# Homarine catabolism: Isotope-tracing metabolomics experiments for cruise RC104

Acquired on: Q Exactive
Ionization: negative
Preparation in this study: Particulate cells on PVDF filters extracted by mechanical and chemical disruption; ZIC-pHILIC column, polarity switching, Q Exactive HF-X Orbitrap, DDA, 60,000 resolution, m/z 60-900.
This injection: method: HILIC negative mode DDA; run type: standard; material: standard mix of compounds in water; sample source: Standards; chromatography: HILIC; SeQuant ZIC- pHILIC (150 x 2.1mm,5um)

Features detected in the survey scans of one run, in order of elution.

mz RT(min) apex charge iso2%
117.0181 7.65 2.2e5 - -
61.0168 7.67 1.8e5 - -
172.9571 7.67 8.1e4 - -
61.0171 7.69 1.5e5 - -
101.0046 7.71 1.1e5 - -
61.9870 7.75 9.1e6 - -
107.0350 7.75 1.0e6 - -
121.0508 7.75 3.1e5 - -
148.0506 7.75 1.8e5 - -
122.0348 7.75 1.5e5 - -
105.0445 7.75 1.4e5 - -
131.0352 7.75 1.3e5 - -
146.0713 7.75 8.9e4 - -
147.0666 7.75 8.8e4 - -
108.0191 7.75 7.9e4 - -
61.0008 7.77 2.1e5 - -
101.0418 7.79 9.5e4 - -
145.0509 7.84 1.9e5 - -
131.0352 7.84 9.2e4 - -
130.0398 7.84 8.8e4 - -
61.0168 7.94 9.6e4 - -
239.9872 7.99 8.3e4 - -
130.0862 8.01 5.8e5 1 -
155.0088 8.03 4.7e6 - -
111.0187 8.03 4.0e6 1 -
145.0509 8.03 2.4e5 - -
65.0132 8.03 1.5e5 - -
136.0505 8.03 1.4e5 - -
150.0663 8.03 9.0e4 - -
124.0505 8.03 8.3e4 - -
172.0065 8.05 1.9e6 1 4
61.0167 8.05 1.0e5 - -
130.0399 8.05 8.9e4 - -
171.0668 8.05 8.7e4 - -
267.0734 8.16 9.6e5 1 -
61.0170 8.16 1.9e5 - -
128.0342 8.19 2.8e6 1 3
135.0301 8.19 1.5e5 - -
96.9762 8.19 9.1e4 - -
103.0388 8.22 1.7e7 1 1
